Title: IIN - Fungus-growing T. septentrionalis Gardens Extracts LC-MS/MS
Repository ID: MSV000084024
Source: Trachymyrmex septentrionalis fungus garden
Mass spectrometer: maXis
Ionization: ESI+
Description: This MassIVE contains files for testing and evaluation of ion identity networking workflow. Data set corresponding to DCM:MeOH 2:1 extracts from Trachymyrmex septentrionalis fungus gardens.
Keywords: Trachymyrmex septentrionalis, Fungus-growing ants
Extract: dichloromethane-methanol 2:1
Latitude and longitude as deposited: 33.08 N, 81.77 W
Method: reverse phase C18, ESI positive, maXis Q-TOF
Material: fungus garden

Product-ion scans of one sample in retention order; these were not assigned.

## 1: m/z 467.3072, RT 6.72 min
strong (>30%): 467.310
medium (5-30%): 416.208 403.190 393.181 331.169 316.178 310.980 299.167 284.302 204.078 191.108 167.993 145.097 109.101

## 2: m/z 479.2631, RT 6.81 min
strong (>30%): 367.140 318.154 157.055 156.055
medium (5-30%): 325.219 319.164 318.193 317.156 193.156 189.055 184.088 183.088 179.983 155.997

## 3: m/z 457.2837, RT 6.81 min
strong (>30%): 295.168 277.157 165.036 135.078 133.062
medium (5-30%): 296.174 278.152 179.050 169.040 167.055 151.072 134.069 106.066 105.064

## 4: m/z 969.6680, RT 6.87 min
strong (>30%): 969.672
weak (<5%): 810.145 683.077 602.119 595.080 591.206 532.013 516.758 468.763 467.301 397.140 265.121 237.078 136.074

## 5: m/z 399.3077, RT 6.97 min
strong (>30%): 399.312
medium (5-30%): 375.161 359.199 359.154 357.148 341.175 316.984 271.922 270.978 196.127 196.054 192.021 138.059 116.982

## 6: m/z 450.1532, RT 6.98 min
strong (>30%): 135.080
medium (5-30%): 394.141 316.086 269.155 189.133 167.990 161.093 136.084 134.849 133.111 121.031 107.048 107.010 95.049

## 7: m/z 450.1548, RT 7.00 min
strong (>30%): 135.082
medium (5-30%): 448.347 394.112 389.238 375.297 300.066 210.135 199.109 187.132 170.046 166.988 161.145 123.013 107.051

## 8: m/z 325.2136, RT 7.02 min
strong (>30%): 323.229 308.110 284.110 280.172 247.240 202.939 201.123 193.190 148.125 105.055

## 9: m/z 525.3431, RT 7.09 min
strong (>30%): 525.349
medium (5-30%): 371.234 331.207 186.123
weak (<5%): 523.277 483.347 447.294 371.391 364.195 357.132 314.214 313.209 223.088 171.118

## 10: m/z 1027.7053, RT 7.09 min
strong (>30%): 1027.698
medium (5-30%): 733.171 706.731 698.384 652.492 566.880 439.183 418.737 317.135 291.219 227.147 175.125 117.091 101.093

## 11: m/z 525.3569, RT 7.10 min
strong (>30%): 522.855 522.308 495.298 389.255 340.176 331.199 313.184 240.205 229.122 184.975 164.999 149.128 117.091 97.055

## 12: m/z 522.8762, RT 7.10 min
strong (>30%): 521.358 521.271 504.327 502.753 481.365 447.290 437.304 389.256 389.218 365.188 327.191 287.110 273.165 175.134

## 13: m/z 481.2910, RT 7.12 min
strong (>30%): 481.288 355.222
medium (5-30%): 479.303 479.269 459.337 445.273 436.201 374.101 371.219 356.233 345.117 225.968 188.040 175.077

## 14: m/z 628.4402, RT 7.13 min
strong (>30%): 325.214
medium (5-30%): 326.221 326.199
weak (<5%): 625.064 580.175 553.423 353.242

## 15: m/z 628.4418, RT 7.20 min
strong (>30%): 325.209
medium (5-30%): 327.231 326.205
weak (<5%): 353.219

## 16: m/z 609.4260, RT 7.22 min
strong (>30%): 307.199
medium (5-30%): 575.501 436.250 396.144 351.301 311.247 308.216 307.044 305.253 274.993 213.138 205.093 188.066 181.082

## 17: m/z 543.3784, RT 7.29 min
strong (>30%): 505.328 447.291 389.251 117.087
medium (5-30%): 487.348 430.271 371.238 313.213 313.187 273.153 252.184 233.187 215.157 157.127

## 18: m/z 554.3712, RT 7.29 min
strong (>30%): 554.374
medium (5-30%): 497.289 389.249 340.320
weak (<5%): 506.333 505.330 447.293 429.294 341.312 319.268 313.200 175.131 173.119 102.084

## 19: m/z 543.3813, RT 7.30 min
strong (>30%): 505.350 447.301 389.264 331.205 233.175 175.130 117.090
medium (5-30%): 371.229 332.222 313.199 273.165 115.077 108.087 99.078

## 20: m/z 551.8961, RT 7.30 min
strong (>30%): 549.343 545.357 515.396 503.320 497.293 446.296 341.342 341.223 259.142 256.189 233.180 184.085 157.129 135.126

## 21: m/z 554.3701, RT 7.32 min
strong (>30%): 554.367
weak (<5%): 544.092 534.007 505.332 447.295 445.319 435.880 416.271 364.086 340.314 313.211 259.065 257.050 233.130

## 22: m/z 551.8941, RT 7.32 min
strong (>30%): 550.208 506.320 506.145 504.311 447.293 389.259 347.208 343.854 340.325 331.209 313.200 311.307 233.176 157.130

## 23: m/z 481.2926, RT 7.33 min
strong (>30%): 355.218
medium (5-30%): 356.213
weak (<5%): 478.344 395.207 231.134 198.994 183.947 168.995 97.061

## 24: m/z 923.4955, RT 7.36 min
strong (>30%): 923.502
medium (5-30%): 481.294
weak (<5%): 903.640 886.713 714.278 643.984 564.271 482.292 478.043 308.310 255.163 211.124 180.962 131.037

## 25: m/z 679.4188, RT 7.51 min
strong (>30%): 679.414
medium (5-30%): 528.303 262.129 255.086 250.105 235.142 210.998 184.076 174.093 150.059 136.062
weak (<5%): 578.387 210.058 177.114

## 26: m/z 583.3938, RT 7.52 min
strong (>30%): 583.392
weak (<5%): 558.017 505.338 447.289 389.259 371.230 332.226 331.222 259.240 215.150 206.897 175.133 149.137 149.121

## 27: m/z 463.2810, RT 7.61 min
strong (>30%): 355.222 191.143
medium (5-30%): 461.336 460.314 447.289 356.220 295.200 272.135 239.146 225.043 213.060 167.996 167.109 125.076

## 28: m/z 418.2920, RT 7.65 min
strong (>30%): 418.295 364.084
medium (5-30%): 385.017 365.085 337.106 316.071 306.178 211.114 197.094 196.981 177.034 169.064 107.047 105.069

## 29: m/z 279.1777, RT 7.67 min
strong (>30%): 133.063 105.069
medium (5-30%): 236.150 201.036 151.126 151.079 136.075 135.115 135.078 107.084 106.071 103.052
weak (<5%): 205.103 168.082

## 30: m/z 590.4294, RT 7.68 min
strong (>30%): 588.342 478.287 425.324 358.209 262.159 244.141 233.173 216.129 215.162 175.129 157.125 135.118 117.090 109.096

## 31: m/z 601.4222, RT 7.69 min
strong (>30%): 563.399 505.335 447.288 389.243 175.136 117.089
medium (5-30%): 563.364 506.346 503.319 331.208 313.202 255.158 233.178 197.114

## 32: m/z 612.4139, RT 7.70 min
strong (>30%): 612.415
medium (5-30%): 447.281
weak (<5%): 604.399 505.344 390.255 389.254 284.262 273.160 259.167 233.176 225.108 175.135 117.090 97.100

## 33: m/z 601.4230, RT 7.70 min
strong (>30%): 563.373 506.330 505.332 447.300 389.251 331.208 313.197 175.132 117.085
medium (5-30%): 564.383 562.361 487.305 186.119 157.125

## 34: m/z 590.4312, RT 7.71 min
strong (>30%): 588.410 588.349 588.315 587.436 587.389 530.337 313.205 280.156 233.176 175.138 117.090 115.071 109.102 99.081

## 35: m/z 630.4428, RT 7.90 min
strong (>30%): 621.414 563.371 505.330 447.288 389.250 233.173 117.088
medium (5-30%): 564.376 561.355 506.349 503.319 331.196 175.133 97.063

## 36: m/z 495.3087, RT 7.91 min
strong (>30%): 495.315 355.230
medium (5-30%): 452.292 451.330 356.234 297.190 223.108 209.086 188.024 159.121
weak (<5%): 478.063 383.148 327.235 188.148

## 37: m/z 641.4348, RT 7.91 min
strong (>30%): 641.434
medium (5-30%): 389.247
weak (<5%): 639.416 638.383 609.464 594.173 561.357 518.161 447.299 349.253 331.213 317.215 308.149 175.132

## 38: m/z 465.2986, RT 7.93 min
strong (>30%): 465.298
medium (5-30%): 357.243 131.046
weak (<5%): 463.338 463.285 302.221 297.153 278.131 192.103 191.107 190.119 137.131 105.072 97.098

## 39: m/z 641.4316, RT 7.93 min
strong (>30%): 641.434
medium (5-30%): 505.315 175.131
weak (<5%): 474.260 448.284 447.278 429.285 411.233 389.260 336.325 312.303 259.090 251.185 247.050

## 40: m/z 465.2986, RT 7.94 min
strong (>30%): 465.294 357.242
medium (5-30%): 463.274 358.242 289.247 250.143 205.123 191.108 181.048
weak (<5%): 359.250 211.036 204.133 131.088 115.056

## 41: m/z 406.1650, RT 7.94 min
strong (>30%): 239.180 167.991 155.086
medium (5-30%): 238.163 207.040 189.100 184.071 183.127 175.134 162.013 157.085 149.132 136.122 122.006

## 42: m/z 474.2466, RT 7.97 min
strong (>30%): 474.248 418.185 192.145 191.140 173.132
medium (5-30%): 419.184 225.128 224.104 152.016 150.135 143.089 133.088 131.079 109.065

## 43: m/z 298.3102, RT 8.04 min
strong (>30%): 298.313
medium (5-30%): 279.216 257.174 218.162 189.154 185.136 144.139
weak (<5%): 296.188 201.200

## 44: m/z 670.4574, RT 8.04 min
strong (>30%): 670.463
medium (5-30%): 623.026 622.033 575.508 563.395 175.140
weak (<5%): 668.547 616.387 575.362 505.362 505.318 346.299 259.217 117.092

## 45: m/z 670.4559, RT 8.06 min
strong (>30%): 670.463
medium (5-30%): 622.059 621.424 117.100
weak (<5%): 623.038 563.379 505.356 502.196 448.332 447.305 429.293 158.131 141.022 117.075

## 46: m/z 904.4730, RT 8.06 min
strong (>30%): 305.982
medium (5-30%): 904.480 902.475 599.501 307.987 306.980 146.980
weak (<5%): 902.731 620.487 300.008 267.998 233.081

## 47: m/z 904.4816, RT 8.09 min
strong (>30%): 305.984
medium (5-30%): 904.468 901.673 886.409 754.378 635.477 497.324 493.159 475.131 470.109 306.971 287.981 166.062 104.104

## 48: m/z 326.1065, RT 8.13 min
strong (>30%): 199.966 165.976
medium (5-30%): 324.312 243.249 242.268 242.243 201.964 200.976 166.984 124.021 114.113
weak (<5%): 310.335 201.017 165.953

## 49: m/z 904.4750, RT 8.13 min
strong (>30%): 305.979
medium (5-30%): 904.474 619.516 549.150 306.966 305.943 304.983
weak (<5%): 802.447 635.071 591.349 590.555 575.285 120.965 103.009

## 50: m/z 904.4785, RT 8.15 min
strong (>30%): 305.981
medium (5-30%): 900.540 802.551 656.238 632.391 621.546 599.503 325.280 307.979 306.983 290.994 289.988 283.995 146.982

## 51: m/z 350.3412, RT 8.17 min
strong (>30%): 268.265 251.251 233.233 226.264 177.167 156.161 153.124 139.105 125.104 121.097 97.069
medium (5-30%): 164.145 107.089 102.089

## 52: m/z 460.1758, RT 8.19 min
strong (>30%): 460.176 404.116 404.090 237.130 189.130
medium (5-30%): 405.117 348.038 238.117 195.072 190.143 190.114 181.066 159.086 109.087

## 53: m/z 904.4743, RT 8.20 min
strong (>30%): 904.469 306.983 305.979
medium (5-30%): 902.196 743.459 594.442 477.162 388.955 307.975 303.988 289.990 162.939 124.121 104.105

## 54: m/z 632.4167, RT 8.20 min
strong (>30%): 630.390 573.420 573.381 572.414 570.371 520.301 305.168 293.169 281.158 267.131 239.137 216.148 211.094 174.106

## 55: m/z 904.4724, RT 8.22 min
strong (>30%): 305.981
medium (5-30%): 904.478 307.974 306.980 303.984 289.989 104.107 102.093
weak (<5%): 133.100

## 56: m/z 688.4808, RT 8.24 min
strong (>30%): 621.421 563.377 505.336 447.290 389.248 313.205 175.131 145.075 117.090
medium (5-30%): 622.438 448.309 255.163 233.172 157.106

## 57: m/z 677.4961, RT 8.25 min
strong (>30%): 674.492 674.441 233.172 175.134 157.122
medium (5-30%): 675.435 309.245 288.182 175.112 133.086 115.070 110.066 101.093 99.078

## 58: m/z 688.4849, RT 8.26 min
strong (>30%): 622.432 621.419 563.372 506.350 505.330 447.292 389.256 313.190 175.131 117.087
medium (5-30%): 688.482 564.388 505.285 446.268

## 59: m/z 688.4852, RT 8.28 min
strong (>30%): 563.372 506.329 505.331 447.292 389.248 331.215 175.131 117.090
medium (5-30%): 679.465 561.361 448.303 371.240 332.214 115.075

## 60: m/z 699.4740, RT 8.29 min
strong (>30%): 699.478
medium (5-30%): 563.580 184.071 175.123
weak (<5%): 697.455 697.351 640.417 557.357 429.356 291.210 245.147 219.178 211.062 158.133

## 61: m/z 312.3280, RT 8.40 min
strong (>30%): 310.318 243.032 228.238 213.118 209.120 201.854 169.919 166.909 135.048 130.125 111.080 98.980

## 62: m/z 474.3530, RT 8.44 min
strong (>30%): 474.348
medium (5-30%): 363.228 363.194 362.227
weak (<5%): 471.376 362.352 281.111 250.043 232.102 223.148 197.030 178.117 161.129 137.004

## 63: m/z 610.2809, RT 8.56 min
strong (>30%): 295.206
medium (5-30%): 610.283 443.297 356.117 296.210 281.153 217.162 189.127

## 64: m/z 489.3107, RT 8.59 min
strong (>30%): 377.185 321.123 265.060
medium (5-30%): 433.241 379.192 378.185 322.128 266.061 265.020 189.028
weak (<5%): 489.306 147.114 95.086

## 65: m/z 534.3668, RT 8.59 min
strong (>30%): 433.253 377.185 321.119 265.061
medium (5-30%): 489.314 434.245 379.190 378.194 365.164 363.783 322.119 319.117 148.113 121.096

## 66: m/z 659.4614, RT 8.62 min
strong (>30%): 659.465 599.453
medium (5-30%): 640.995 599.362 577.465 480.754 464.282 353.203 333.142 242.173 239.091 223.144 173.076 105.070

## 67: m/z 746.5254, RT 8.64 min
strong (>30%): 606.547 605.542 602.517 563.370 447.294 389.252 313.204 184.072 175.133 157.127 117.089 115.076
medium (5-30%): 737.502 255.157

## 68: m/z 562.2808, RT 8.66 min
strong (>30%): 247.206
medium (5-30%): 562.279 395.293 356.114 248.209 233.153 189.125

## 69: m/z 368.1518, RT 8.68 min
strong (>30%): 199.965
medium (5-30%): 201.965 200.972 166.988 165.975

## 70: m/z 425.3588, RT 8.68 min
strong (>30%): 425.359
medium (5-30%): 372.141 344.337 316.105 316.082 281.155 257.236 257.194 253.148 191.142 161.039 145.108 107.085 97.052

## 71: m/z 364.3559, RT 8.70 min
strong (>30%): 284.271 199.965
medium (5-30%): 308.911 285.306 282.283 265.263 229.131 226.206 166.989 135.111 115.070 111.080 102.088 100.104

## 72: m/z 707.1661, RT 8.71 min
strong (>30%): 707.163
medium (5-30%): 705.500 579.327 563.498 547.321 359.028 357.082 327.080 286.010 285.015 269.232 250.161 235.969 223.069

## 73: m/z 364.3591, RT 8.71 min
strong (>30%): 284.293 199.963 165.976
medium (5-30%): 283.285 282.274 266.216 252.195 247.264 247.209 219.134 208.191 200.969 199.935 166.985

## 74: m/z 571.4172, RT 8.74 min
strong (>30%): 213.071 195.060 167.070
medium (5-30%): 238.179 214.079 211.048 193.053 177.057 163.071 151.041 149.063 139.072 137.056 123.064

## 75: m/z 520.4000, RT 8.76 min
strong (>30%): 250.138
medium (5-30%): 520.407 408.267 296.150 278.146 251.131 232.138 232.119 209.097 191.100 190.120 163.110 149.095 131.090

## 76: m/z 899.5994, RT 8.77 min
strong (>30%): 899.603 219.175
medium (5-30%): 220.178
weak (<5%): 681.436

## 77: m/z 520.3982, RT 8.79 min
strong (>30%): 250.142
medium (5-30%): 520.402 408.273 296.147 278.137 251.148 232.135 219.096 191.103 190.120 181.118 163.109 150.100 149.096

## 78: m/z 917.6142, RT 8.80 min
strong (>30%): 581.245 527.302 471.238 415.177
medium (5-30%): 731.421 675.354 637.301 619.291 583.364 564.231 563.227 528.304 472.244 416.177

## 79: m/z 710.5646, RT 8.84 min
strong (>30%): 276.264
medium (5-30%): 571.453 548.503 531.485 530.488 368.200 310.125 309.138 308.149 295.206 277.268 272.253 247.241 246.149

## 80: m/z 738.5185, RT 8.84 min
strong (>30%): 598.487 597.479
medium (5-30%): 599.506 368.377 367.368 336.259 306.273 304.253 263.228 261.224 200.967 175.145 135.118 107.082

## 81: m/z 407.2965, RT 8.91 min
strong (>30%): 221.099
medium (5-30%): 407.294 389.285 366.354 277.158 261.139 222.100 203.135 189.097 188.119 187.111 182.068 181.070 179.065

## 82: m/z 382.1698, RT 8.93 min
strong (>30%): 199.966
medium (5-30%): 341.364 340.356 166.982 165.977
weak (<5%): 284.295 201.967 168.984

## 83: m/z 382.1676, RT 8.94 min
strong (>30%): 199.964 165.978
medium (5-30%): 340.353 201.958 200.967 167.973 166.983
weak (<5%): 168.977

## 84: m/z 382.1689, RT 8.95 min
strong (>30%): 199.966
medium (5-30%): 201.961 200.967 166.987 165.979

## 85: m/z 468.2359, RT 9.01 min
strong (>30%): 356.112
medium (5-30%): 468.240 412.154 358.108 357.116 356.070 316.082 301.052 300.055 245.190 191.141 189.124 176.113 161.123

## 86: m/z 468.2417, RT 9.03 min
strong (>30%): 468.237 358.100 357.122 356.095 245.186 189.126 189.098 171.114 147.076
medium (5-30%): 412.172 316.064 191.146 187.106 163.138

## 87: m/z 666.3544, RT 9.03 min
strong (>30%): 351.269
medium (5-30%): 666.356 664.505 664.454 622.007 352.283 352.262 339.303 309.139 297.167 269.153 217.113 162.099 99.079

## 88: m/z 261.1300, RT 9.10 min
strong (>30%): 261.129
medium (5-30%): 259.176 203.176 199.136 186.041 184.102 157.142 150.101

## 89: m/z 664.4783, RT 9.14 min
strong (>30%): 664.472 552.361 303.228 257.229
medium (5-30%): 662.505 553.363 495.273 440.234 324.161 304.240 295.206 285.229 278.136 193.112

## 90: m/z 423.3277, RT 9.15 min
strong (>30%): 423.328 223.116
medium (5-30%): 405.324 337.242 336.245 335.246 293.195 238.135 237.132 224.122 189.125 181.067 167.051 161.092

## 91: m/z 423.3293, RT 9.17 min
strong (>30%): 423.329 335.242 293.196 237.129
medium (5-30%): 421.334 405.307 283.168 223.115 196.091 181.072 173.130 153.194 151.151 147.116
